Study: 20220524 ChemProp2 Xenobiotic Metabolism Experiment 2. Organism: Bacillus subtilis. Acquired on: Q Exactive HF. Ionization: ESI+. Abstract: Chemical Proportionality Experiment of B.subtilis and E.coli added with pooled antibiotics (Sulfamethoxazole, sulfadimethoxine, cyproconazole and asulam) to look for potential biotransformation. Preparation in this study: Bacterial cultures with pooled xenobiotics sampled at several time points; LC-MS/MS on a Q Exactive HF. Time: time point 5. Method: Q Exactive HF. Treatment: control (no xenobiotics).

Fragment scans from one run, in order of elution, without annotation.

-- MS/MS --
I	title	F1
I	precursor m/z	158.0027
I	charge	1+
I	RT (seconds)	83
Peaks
125.003,1000 / 97.008,367
106.992,225 / 78.998,101
72.081,58 / 113.060,45
148.018,31 / 130.065,25

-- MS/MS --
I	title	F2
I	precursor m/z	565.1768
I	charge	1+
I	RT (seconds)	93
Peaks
359.072,1000 / 341.060,397
369.057,247 / 537.182,231
519.170,122 / 235.017,81
323.068,62 / 359.023,58
303.337,53 / 204.996,53

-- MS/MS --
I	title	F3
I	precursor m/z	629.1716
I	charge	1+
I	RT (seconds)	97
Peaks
359.071,1000 / 369.055,309
341.060,256 / 601.171,129
272.004,59 / 204.996,57
583.170,53 / 347.357,44

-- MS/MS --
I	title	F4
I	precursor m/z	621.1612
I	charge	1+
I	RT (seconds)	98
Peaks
333.053,1000 / 217.888,525
361.051,144 / 217.914,131
303.322,120 / 334.055,81
81.092,61 / 67.085,60

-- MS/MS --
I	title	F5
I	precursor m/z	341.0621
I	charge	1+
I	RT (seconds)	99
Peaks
341.062,1000 / 80.948,620
204.997,420 / 235.019,270
272.004,238 / 91.058,144
224.830,133 / 224.850,114
256.043,99 / 73.047,98

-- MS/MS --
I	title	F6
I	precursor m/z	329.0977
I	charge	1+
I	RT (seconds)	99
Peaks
319.114,1000 / 329.097,670
220.796,222 / 301.101,164
240.059,103 / 324.092,64
267.164,61

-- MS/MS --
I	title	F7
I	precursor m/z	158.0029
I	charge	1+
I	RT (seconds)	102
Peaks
125.003,1000 / 97.008,385
106.992,223 / 78.998,89
72.081,46 / 113.060,43
148.018,28

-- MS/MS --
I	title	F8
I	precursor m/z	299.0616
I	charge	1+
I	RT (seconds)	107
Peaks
299.061,1000 / 283.030,201
224.820,157 / 281.049,90
285.026,57 / 153.922,56
91.058,52 / 53.959,52
79.089,51 / 78.985,49

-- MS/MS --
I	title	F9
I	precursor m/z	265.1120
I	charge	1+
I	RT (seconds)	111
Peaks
265.111,1000 / 234.093,238
224.810,120 / 72.081,117
224.831,53

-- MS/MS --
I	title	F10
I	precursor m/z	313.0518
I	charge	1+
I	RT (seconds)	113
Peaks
303.068,1000 / 255.065,656
285.057,649 / 273.075,186
224.825,141 / 237.055,131
84.960,125 / 267.052,76

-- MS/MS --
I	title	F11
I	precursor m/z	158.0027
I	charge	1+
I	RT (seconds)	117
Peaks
125.003,1000 / 97.008,339
106.992,226 / 78.997,85
113.060,42 / 72.081,36
148.019,25

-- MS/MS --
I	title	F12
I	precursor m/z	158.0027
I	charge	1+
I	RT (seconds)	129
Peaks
125.003,1000 / 97.008,350
106.992,212 / 78.997,99
130.065,64 / 72.081,47
113.060,42 / 148.018,35
70.066,21

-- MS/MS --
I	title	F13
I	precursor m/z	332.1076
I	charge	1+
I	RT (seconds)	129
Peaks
309.092,1000 / 253.030,992
137.071,549 / 235.020,368
168.013,218 / 332.108,162
291.082,155 / 251.014,137
196.008,120 / 109.077,83

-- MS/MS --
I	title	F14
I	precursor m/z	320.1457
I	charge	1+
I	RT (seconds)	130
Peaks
297.129,1000 / 315.140,721
287.145,542 / 193.133,314
269.134,201 / 251.124,129
279.118,127 / 224.825,117
320.145,74 / 297.167,69

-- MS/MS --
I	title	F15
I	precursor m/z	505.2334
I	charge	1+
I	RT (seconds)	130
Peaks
313.107,1000 / 84.960,759
331.117,456 / 285.112,426
303.122,297 / 102.971,115
295.096,84 / 218.760,61
267.102,55 / 336.122,50

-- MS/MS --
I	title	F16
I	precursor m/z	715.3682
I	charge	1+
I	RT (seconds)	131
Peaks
313.107,1000 / 331.118,422
84.960,339 / 218.193,271
285.112,222 / 303.124,162
295.096,94 / 267.101,42
102.971,42 / 303.317,40

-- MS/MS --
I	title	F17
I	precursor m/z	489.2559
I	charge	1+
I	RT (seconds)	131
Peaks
297.129,1000 / 315.140,569
287.145,257 / 193.133,170
220.899,159 / 269.135,149
251.124,115 / 479.268,81
279.120,74 / 320.147,56

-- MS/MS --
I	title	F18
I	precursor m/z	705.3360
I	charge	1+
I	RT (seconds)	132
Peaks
321.088,1000 / 303.122,592
285.112,535 / 477.237,235
513.216,210 / 303.080,120
339.099,117 / 74.931,85
224.830,79 / 459.229,58

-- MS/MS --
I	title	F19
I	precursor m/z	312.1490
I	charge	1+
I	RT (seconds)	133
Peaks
289.133,1000 / 160.055,331
271.122,145 / 312.149,115
243.129,114 / 70.066,101
286.092,75 / 158.039,71
224.813,51 / 253.112,49

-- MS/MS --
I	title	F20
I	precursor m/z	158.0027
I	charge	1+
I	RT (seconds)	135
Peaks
125.003,1000 / 97.008,356
106.992,214 / 86.097,119
78.997,86 / 72.081,44
148.018,38 / 113.060,35
69.070,21

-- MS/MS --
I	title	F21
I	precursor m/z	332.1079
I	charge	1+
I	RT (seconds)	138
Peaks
309.092,1000 / 289.066,256
307.076,255 / 193.133,191
168.014,141 / 239.050,139
221.039,122 / 291.082,120
253.029,118 / 332.108,112

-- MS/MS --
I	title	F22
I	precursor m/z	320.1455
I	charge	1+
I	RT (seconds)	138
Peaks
297.129,1000 / 315.139,596
287.145,463 / 193.133,265
269.134,212 / 251.123,99
279.120,83 / 224.817,82
297.092,60 / 169.906,46

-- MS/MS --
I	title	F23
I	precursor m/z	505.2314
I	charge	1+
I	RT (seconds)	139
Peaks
313.107,1000 / 84.960,694
331.117,434 / 285.112,368
303.123,225 / 102.970,78
224.895,77 / 295.096,63
267.101,59 / 336.122,49

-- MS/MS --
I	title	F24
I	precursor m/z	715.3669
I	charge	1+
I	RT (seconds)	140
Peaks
313.107,1000 / 331.117,471
84.960,398 / 285.112,225
303.124,178 / 224.835,96
295.097,90 / 102.970,50
418.969,50 / 51.062,47

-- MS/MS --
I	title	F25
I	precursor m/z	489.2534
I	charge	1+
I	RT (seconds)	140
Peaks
297.129,1000 / 315.140,579
287.145,303 / 193.134,208
269.134,130 / 479.270,71
279.119,67 / 303.313,63
254.124,52 / 135.971,45

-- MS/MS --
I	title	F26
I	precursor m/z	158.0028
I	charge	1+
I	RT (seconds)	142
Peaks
125.003,1000 / 97.008,377
106.992,219 / 78.998,100
72.081,46 / 113.060,41
148.019,38 / 130.066,24

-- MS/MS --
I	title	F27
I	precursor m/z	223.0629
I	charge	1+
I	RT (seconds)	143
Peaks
91.058,1000 / 177.140,699
124.937,616 / 58.891,600
110.948,593

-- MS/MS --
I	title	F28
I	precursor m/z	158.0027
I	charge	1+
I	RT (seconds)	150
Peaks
125.003,1000 / 130.065,434
97.008,361 / 106.992,234
78.998,86 / 72.081,44
113.060,36 / 148.018,31

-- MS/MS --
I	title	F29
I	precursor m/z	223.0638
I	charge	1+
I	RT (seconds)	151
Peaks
91.058,1000 / 100.891,804
133.916,636

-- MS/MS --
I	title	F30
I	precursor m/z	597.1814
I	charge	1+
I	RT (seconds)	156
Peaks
343.076,1000 / 353.061,135
569.186,107 / 371.071,59
325.065,22 / 288.071,20

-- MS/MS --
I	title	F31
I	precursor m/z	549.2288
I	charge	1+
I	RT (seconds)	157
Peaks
549.228,1000 / 531.217,206
218.008,160 / 485.215,134
323.119,112 / 513.204,109
503.223,77 / 457.219,60
305.108,39 / 61.024,37

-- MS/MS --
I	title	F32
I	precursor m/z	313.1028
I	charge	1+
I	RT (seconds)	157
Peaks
303.119,1000 / 120.081,577
313.102,408 / 285.108,97
224.840,74 / 240.060,60
254.093,49 / 216.261,41
296.103,35

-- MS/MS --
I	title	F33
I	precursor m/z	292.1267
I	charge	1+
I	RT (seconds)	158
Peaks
70.041,1000 / 292.123,579
125.015,174 / 224.850,112
224.827,93 / 109.037,73
74.097,73 / 107.008,70
141.011,59 / 209.160,55

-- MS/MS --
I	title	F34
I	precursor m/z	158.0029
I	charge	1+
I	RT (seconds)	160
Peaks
125.003,1000 / 97.008,360
106.992,202 / 78.997,82
113.060,38 / 72.081,31
148.019,27

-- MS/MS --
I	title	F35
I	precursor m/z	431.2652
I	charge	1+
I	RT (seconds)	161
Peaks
74.097,1000 / 219.183,373
57.071,119 / 399.170,99
312.172,71 / 303.310,64
213.147,56 / 216.228,53

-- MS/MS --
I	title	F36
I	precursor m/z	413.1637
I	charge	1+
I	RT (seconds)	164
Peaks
413.164,1000 / 213.048,904
283.053,716 / 255.058,482
350.131,268 / 227.064,260
273.068,218 / 214.056,166
215.064,157 / 228.072,102

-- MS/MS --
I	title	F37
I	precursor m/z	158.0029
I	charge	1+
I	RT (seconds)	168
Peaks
125.003,1000 / 97.008,331
106.992,211 / 78.998,81
113.060,51 / 72.081,43
148.018,40

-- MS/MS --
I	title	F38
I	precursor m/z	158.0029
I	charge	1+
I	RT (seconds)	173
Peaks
125.003,1000 / 97.008,356
106.992,203 / 78.998,84
113.060,43 / 148.019,38
72.081,37

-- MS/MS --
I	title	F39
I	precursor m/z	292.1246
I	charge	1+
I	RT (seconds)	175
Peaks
70.041,1000 / 292.124,315
125.015,206 / 224.832,119
179.089,109 / 243.893,63
100.943,60 / 66.992,58

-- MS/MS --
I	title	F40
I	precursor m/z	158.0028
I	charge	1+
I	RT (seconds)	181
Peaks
125.003,1000 / 97.008,346
106.992,223 / 78.998,83
148.018,47 / 72.081,42
113.060,40

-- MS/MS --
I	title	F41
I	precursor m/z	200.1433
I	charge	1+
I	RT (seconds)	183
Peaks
200.143,1000 / 194.943,138
74.097,110 / 75.100,109
101.079,47 / 171.105,40
176.979,36 / 83.086,34
72.045,29 / 109.089,26

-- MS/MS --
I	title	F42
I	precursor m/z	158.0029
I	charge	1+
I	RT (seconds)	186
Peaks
125.003,1000 / 97.008,360
106.992,245 / 78.998,87
72.081,55 / 113.060,49
148.018,44

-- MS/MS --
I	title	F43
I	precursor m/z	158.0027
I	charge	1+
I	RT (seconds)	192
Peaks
125.003,1000 / 97.008,356
106.992,224 / 78.998,91
148.018,44 / 72.081,35
113.060,30

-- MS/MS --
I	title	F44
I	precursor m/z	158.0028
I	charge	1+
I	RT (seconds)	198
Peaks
125.003,1000 / 97.008,364
106.992,234 / 78.997,91
72.081,43 / 148.018,42
113.060,37

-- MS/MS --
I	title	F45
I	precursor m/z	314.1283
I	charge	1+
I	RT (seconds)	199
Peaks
182.084,1000 / 314.127,692
181.075,100 / 110.995,50
60.072,43

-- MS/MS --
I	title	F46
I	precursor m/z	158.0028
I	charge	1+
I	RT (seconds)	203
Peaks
125.003,1000 / 97.008,314
106.992,225 / 78.998,84
72.081,44 / 148.018,34
113.060,29

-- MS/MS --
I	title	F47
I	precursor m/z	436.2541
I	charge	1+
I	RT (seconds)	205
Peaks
74.097,1000 / 221.266,130
57.070,101 / 50.567,29
59.411,27 / 77.330,26

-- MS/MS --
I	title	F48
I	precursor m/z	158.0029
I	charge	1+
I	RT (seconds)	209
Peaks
125.003,1000 / 97.008,366
106.992,210 / 78.997,86
72.081,47 / 113.060,41
148.018,31

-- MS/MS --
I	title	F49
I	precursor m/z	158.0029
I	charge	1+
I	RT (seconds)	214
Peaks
125.003,1000 / 97.008,365
106.992,221 / 78.998,87
148.018,41 / 72.081,40
113.060,33

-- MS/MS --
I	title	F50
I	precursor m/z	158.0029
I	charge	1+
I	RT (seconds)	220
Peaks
125.003,1000 / 97.008,354
106.992,210 / 78.997,82
148.018,48 / 72.082,45
113.060,43

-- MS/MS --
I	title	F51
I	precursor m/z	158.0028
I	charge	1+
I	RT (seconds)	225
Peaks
125.003,1000 / 97.008,365
106.992,228 / 78.997,83
72.081,55 / 113.060,51
148.018,30

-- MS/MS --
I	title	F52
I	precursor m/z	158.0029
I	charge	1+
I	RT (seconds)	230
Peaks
125.003,1000 / 97.008,341
106.992,208 / 78.998,98
72.081,41 / 148.019,40
113.060,38 / 130.065,31

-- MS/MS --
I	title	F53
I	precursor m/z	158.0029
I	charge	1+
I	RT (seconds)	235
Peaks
125.003,1000 / 97.008,365
106.992,246 / 78.998,88
72.081,47 / 113.060,46
148.019,44

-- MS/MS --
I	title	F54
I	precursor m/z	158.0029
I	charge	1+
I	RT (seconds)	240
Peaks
125.003,1000 / 97.008,368
106.992,213 / 78.998,81
113.060,55 / 72.081,55
148.018,37

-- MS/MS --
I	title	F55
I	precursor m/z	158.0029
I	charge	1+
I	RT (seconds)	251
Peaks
125.003,1000 / 97.008,365
106.992,204 / 78.997,85
72.081,51 / 113.060,43
148.018,42

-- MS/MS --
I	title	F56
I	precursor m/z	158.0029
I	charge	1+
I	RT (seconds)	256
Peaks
125.003,1000 / 97.008,371
106.992,214 / 78.998,85
72.081,51 / 113.060,48
148.018,40 / 102.092,20

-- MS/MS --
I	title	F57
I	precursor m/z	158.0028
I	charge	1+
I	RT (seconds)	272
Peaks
125.003,1000 / 97.008,348
106.992,242 / 78.997,87
72.081,63 / 148.018,51
113.060,49 / 102.091,41

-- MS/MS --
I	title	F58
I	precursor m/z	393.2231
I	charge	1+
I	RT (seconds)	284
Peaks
393.224,1000 / 136.075,224
219.072,148 / 219.098,64
76.873,29 / 296.745,29
70.018,26

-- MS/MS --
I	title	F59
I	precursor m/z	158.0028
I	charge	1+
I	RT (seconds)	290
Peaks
125.002,1000 / 97.008,353
106.992,237 / 78.997,85
113.060,66 / 72.081,59
148.019,42 / 102.091,31
130.008,20

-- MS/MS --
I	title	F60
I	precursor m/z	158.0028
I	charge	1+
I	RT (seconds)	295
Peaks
125.003,1000 / 97.008,380
106.992,213 / 72.081,86
78.998,77 / 113.060,57
148.018,54 / 102.092,35

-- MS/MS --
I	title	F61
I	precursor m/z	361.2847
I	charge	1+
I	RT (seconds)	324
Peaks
74.097,1000 / 222.019,125
57.071,125 / 167.143,81
208.904,62 / 88.076,61
185.871,59 / 125.169,51

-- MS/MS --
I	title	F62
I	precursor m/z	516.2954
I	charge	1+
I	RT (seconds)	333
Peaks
74.097,1000 / 119.086,151
57.070,129 / 218.255,39
303.336,29

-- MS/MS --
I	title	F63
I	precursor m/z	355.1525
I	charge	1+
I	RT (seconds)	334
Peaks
355.152,1000 / 142.938,463
91.058,83 / 289.895,56
104.896,48

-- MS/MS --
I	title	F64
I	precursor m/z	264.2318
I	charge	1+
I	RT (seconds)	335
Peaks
264.232,1000 / 220.268,224
246.221,144 / 225.971,41
228.183,36 / 183.832,36
136.972,35 / 224.201,35

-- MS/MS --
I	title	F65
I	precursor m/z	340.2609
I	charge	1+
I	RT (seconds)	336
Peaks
74.097,1000 / 98.985,424
57.071,126 / 224.851,49
155.143,35 / 113.120,29
155.046,29 / 50.067,26
203.258,23 / 96.899,23

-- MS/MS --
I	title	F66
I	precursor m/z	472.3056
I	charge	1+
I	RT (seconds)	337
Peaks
74.097,1000 / 119.085,289
57.071,122 / 224.859,75
224.838,64 / 63.942,46
241.135,44

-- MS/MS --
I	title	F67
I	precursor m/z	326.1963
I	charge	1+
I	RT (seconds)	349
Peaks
171.014,1000 / 237.097,408
303.181,249 / 155.019,212
153.003,117 / 221.102,117
303.320,48 / 219.087,44
179.948,35 / 64.976,34

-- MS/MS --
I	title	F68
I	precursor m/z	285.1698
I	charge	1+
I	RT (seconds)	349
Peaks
171.014,1000 / 155.019,215
237.097,165 / 153.003,83
221.102,63 / 194.030,31
149.018,25

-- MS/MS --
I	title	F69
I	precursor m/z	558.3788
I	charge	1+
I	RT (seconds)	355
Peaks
74.097,1000 / 220.137,135
57.071,135 / 133.101,84
89.060,62 / 345.937,29
303.344,27 / 240.278,25
157.139,25 / 158.964,24

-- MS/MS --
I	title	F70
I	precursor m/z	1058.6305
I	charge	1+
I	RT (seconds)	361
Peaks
1058.635,1000 / 391.268,161
481.262,144 / 742.474,122
320.228,119 / 671.433,90
707.435,76 / 814.456,65
945.554,56 / 594.345,53

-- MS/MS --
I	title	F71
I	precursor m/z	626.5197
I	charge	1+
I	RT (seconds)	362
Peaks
74.097,1000 / 218.236,413
57.071,137 / 303.334,77
90.976,45 / 266.086,45
228.885,43 / 267.123,43
347.873,38

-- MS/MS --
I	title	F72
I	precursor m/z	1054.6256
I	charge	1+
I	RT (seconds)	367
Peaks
1054.628,1000 / 1036.614,294
712.451,146 / 711.452,126
365.254,105 / 366.256,105
86.097,94 / 289.150,89
369.140,84 / 370.143,82

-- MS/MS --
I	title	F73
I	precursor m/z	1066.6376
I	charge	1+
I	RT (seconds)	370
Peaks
1066.636,1000 / 1048.625,286
724.463,273 / 221.280,164
684.459,152 / 369.138,144
286.113,142 / 379.265,125
289.148,110 / 512.280,109

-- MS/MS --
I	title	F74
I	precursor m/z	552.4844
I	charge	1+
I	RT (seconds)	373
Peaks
74.097,1000 / 218.070,231
218.098,176 / 303.334,93
57.070,76 / 77.939,36

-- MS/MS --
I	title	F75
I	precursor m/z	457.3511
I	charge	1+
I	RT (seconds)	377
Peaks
457.350,1000 / 218.131,255
218.158,141 / 303.320,60
125.100,45 / 177.992,44
248.298,43 / 256.726,42
73.904,39 / 92.883,39

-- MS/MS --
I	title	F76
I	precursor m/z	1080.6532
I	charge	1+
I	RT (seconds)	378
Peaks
1080.652,1000 / 1062.639,262
738.474,231 / 365.251,153
286.113,144 / 369.138,143
698.481,138 / 498.261,133
453.245,93 / 289.149,71

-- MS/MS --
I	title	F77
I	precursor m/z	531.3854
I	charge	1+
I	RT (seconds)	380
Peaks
531.387,1000 / 218.219,357
218.246,168 / 306.767,62
225.848,59 / 162.078,58
192.095,56 / 394.251,53
50.036,48

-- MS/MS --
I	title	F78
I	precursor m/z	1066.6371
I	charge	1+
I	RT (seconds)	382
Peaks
1066.637,1000 / 1048.626,273
738.467,187 / 453.242,171
275.133,121 / 698.476,119
498.260,117 / 286.112,110
365.251,104 / 355.122,90

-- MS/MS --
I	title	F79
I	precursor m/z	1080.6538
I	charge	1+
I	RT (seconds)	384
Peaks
1080.654,1000 / 738.474,281
1062.642,266 / 369.139,183
365.252,151 / 498.266,131
698.482,128 / 286.113,126
289.150,123 / 453.245,89

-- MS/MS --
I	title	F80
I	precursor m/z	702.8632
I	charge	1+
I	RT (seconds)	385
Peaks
226.951,1000 / 90.977,760
158.964,619 / 224.874,64
89.060,63 / 362.925,54
224.894,43 / 630.535,41
216.231,36 / 174.996,36

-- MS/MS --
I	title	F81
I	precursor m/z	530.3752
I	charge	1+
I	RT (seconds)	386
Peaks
74.097,1000 / 401.223,369
219.175,171 / 57.070,103
345.161,94 / 457.285,70
289.099,44 / 239.045,27
202.905,25 / 375.870,25

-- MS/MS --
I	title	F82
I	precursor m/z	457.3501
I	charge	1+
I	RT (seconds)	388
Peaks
457.351,1000 / 184.889,127
224.885,112 / 252.877,86
360.023,53 / 308.272,49
196.210,44 / 56.945,42
61.064,39

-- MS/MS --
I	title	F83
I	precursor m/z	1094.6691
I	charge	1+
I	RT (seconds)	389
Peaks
1094.669,1000 / 1076.656,262
752.490,222 / 365.253,142
369.139,137 / 712.495,117
286.114,106 / 498.268,96
289.148,91 / 730.513,83

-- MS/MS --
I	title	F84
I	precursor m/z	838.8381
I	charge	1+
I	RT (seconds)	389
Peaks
226.951,1000 / 158.964,556
90.977,513 / 362.926,151
224.885,80 / 430.913,55
388.059,48 / 646.358,44

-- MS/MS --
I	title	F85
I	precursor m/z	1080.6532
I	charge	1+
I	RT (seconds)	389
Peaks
1080.654,1000 / 217.879,277
1062.638,271 / 738.471,241
217.852,188 / 369.139,149
286.113,137 / 365.250,136
498.264,116 / 453.241,113

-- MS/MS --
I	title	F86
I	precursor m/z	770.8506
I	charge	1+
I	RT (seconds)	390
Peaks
226.951,1000 / 158.964,589
90.977,566 / 362.925,118
303.335,72 / 742.743,38
83.050,37 / 104.107,37
330.012,34 / 147.016,32

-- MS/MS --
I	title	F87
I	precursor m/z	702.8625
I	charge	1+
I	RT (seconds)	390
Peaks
226.951,1000 / 90.977,600
158.964,573 / 220.131,185
226.976,65 / 362.927,59
504.210,33 / 367.040,29
291.306,28

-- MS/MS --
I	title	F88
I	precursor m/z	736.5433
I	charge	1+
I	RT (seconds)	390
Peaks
74.097,1000 / 57.070,146
495.264,103 / 224.872,95
551.325,79 / 224.893,66
439.202,62 / 446.011,52
89.903,46 / 69.054,44

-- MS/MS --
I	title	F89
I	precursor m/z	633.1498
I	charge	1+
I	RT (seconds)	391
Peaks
633.148,1000 / 303.341,68
303.308,57 / 85.891,49
168.101,48 / 232.841,45
261.272,44 / 153.962,43
322.803,43 / 86.900,43

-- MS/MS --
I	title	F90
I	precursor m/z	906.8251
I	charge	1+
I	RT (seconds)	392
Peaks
226.951,1000 / 158.964,504
90.977,400 / 362.926,188
303.334,100 / 260.237,59
294.938,58 / 83.893,48
503.235,48 / 348.005,45

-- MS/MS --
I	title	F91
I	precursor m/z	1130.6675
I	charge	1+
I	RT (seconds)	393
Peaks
1130.667,1000 / 409.132,365
1112.657,341 / 365.251,257
744.525,150 / 788.490,112
751.395,111 / 726.505,101
814.501,98 / 286.115,90

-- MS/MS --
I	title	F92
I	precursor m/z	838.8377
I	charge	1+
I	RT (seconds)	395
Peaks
226.951,1000 / 90.977,504
158.964,447 / 219.136,318
362.927,218 / 80.948,66
303.324,65 / 430.914,59
491.050,51 / 422.475,51

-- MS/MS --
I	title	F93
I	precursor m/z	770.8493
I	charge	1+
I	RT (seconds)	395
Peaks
226.951,1000 / 158.964,665
90.977,561 / 303.321,127
226.976,61 / 362.925,60
721.875,47

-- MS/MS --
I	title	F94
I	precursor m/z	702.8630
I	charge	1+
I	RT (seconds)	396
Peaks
226.951,1000 / 90.977,671
158.964,544 / 303.337,47
362.925,40 / 294.939,26
268.053,22

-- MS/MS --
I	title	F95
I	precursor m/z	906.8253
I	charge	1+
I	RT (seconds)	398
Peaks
226.951,1000 / 90.977,470
158.964,443 / 362.925,145
303.346,82 / 430.912,61
294.938,47 / 807.455,45
107.053,44 / 348.069,38

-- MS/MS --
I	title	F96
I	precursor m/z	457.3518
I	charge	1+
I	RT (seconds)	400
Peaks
457.353,1000 / 184.888,232
221.036,147 / 221.061,90
252.877,78 / 55.983,69
270.206,61

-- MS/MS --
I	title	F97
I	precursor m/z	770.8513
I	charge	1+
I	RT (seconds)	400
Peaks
226.951,1000 / 158.964,553
90.977,552 / 362.926,105
303.336,80 / 226.926,45
369.117,29

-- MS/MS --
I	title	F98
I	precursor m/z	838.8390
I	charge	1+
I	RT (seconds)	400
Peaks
226.951,1000 / 158.964,462
90.977,427 / 362.927,199
224.889,81 / 430.911,71
224.866,37

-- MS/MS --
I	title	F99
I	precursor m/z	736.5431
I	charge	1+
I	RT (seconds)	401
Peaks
74.097,1000 / 218.275,172
57.071,154 / 218.248,132
495.266,95 / 551.326,67
303.323,67 / 439.200,59
73.073,52 / 383.139,50

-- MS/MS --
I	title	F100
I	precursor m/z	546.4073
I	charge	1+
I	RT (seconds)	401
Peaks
74.097,1000 / 361.192,235
57.071,112 / 305.130,111
417.253,69 / 80.948,53
249.067,48 / 528.476,44
90.977,44 / 216.923,39

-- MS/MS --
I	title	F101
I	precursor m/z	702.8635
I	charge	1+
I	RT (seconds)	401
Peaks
226.951,1000 / 90.977,728
158.964,595 / 362.924,43
303.313,38 / 294.938,29
303.345,25 / 416.241,24
323.364,23 / 577.673,23

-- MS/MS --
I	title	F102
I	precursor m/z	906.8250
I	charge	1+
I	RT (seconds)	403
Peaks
226.951,1000 / 158.964,480
90.977,426 / 362.926,222
303.310,74 / 303.347,73
430.912,48 / 294.938,47
720.029,44 / 269.095,39

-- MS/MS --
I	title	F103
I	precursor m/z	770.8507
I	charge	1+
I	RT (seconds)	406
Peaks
226.951,1000 / 158.964,561
90.977,557 / 362.926,100
294.938,46 / 303.303,38
303.342,34 / 268.703,24
165.089,23 / 201.245,21

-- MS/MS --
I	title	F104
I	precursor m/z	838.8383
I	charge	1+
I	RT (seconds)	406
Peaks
226.951,1000 / 158.964,501
90.977,484 / 362.926,148
226.927,54 / 303.330,39
430.909,35 / 601.410,29
294.940,29 / 530.430,27

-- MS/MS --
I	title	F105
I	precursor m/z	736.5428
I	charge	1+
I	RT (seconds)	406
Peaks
74.097,1000 / 221.051,159
57.071,149 / 495.265,96
607.388,74 / 439.201,73
551.325,59 / 383.140,50
90.978,41 / 625.595,38

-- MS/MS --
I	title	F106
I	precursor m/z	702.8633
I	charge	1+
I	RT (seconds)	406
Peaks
226.951,1000 / 90.977,722
158.964,613 / 221.964,48
362.926,46

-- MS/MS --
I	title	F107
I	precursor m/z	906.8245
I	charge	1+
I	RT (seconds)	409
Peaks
226.951,1000 / 90.977,438
158.964,432 / 362.926,163
430.912,67 / 294.938,61
303.310,61 / 226.927,60
607.615,34 / 98.870,34

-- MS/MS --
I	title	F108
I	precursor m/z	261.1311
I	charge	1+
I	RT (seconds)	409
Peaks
261.130,1000 / 70.066,110
136.075,68 / 135.003,42
145.877,38 / 170.075,38
170.103,37 / 93.941,35
61.053,34 / 234.791,34

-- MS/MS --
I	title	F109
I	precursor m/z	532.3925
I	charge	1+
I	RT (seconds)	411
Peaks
74.097,1000 / 219.134,321
532.385,263 / 219.160,99
57.070,95 / 242.884,72
129.894,56

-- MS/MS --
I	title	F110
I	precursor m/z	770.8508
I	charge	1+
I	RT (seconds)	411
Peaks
226.951,1000 / 90.977,566
158.964,503 / 362.927,97
303.337,55 / 294.939,43
74.097,21 / 160.932,21

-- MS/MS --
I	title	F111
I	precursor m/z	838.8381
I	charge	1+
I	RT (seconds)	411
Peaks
226.951,1000 / 158.964,566
90.977,482 / 362.925,174
224.875,69 / 430.913,59
226.927,57 / 294.939,51
608.078,39 / 259.939,32

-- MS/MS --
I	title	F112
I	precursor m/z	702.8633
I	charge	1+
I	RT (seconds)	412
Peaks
226.951,1000 / 90.977,682
158.964,611 / 362.927,47
303.319,41 / 294.938,20

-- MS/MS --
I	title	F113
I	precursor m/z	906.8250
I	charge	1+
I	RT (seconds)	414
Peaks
226.951,1000 / 158.964,513
90.977,452 / 362.926,184
430.911,64 / 294.939,60
168.952,35 / 768.164,31
737.190,31

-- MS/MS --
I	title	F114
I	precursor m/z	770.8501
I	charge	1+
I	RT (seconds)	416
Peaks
226.951,1000 / 158.964,538
90.977,528 / 362.926,88
303.338,49 / 294.939,49
502.874,21 / 462.838,21

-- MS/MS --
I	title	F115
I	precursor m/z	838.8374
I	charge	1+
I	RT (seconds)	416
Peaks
226.951,1000 / 158.964,489
90.977,474 / 362.924,135
218.992,107 / 218.966,57
430.913,43 / 294.937,42
303.324,29 / 556.874,26

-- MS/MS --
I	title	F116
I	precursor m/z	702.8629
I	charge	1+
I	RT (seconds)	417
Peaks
226.951,1000 / 90.977,610
158.964,551 / 362.925,57
303.325,27 / 294.940,21

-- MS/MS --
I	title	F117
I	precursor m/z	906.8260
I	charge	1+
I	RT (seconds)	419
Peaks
226.951,1000 / 158.964,460
90.977,412 / 362.926,232
430.913,96 / 294.939,54
303.314,49 / 303.346,31
105.068,31 / 74.986,24

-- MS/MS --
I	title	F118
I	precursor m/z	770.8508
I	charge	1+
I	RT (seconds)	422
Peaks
226.951,1000 / 158.964,589
90.977,567 / 362.926,100
303.345,39 / 294.939,28
720.943,20
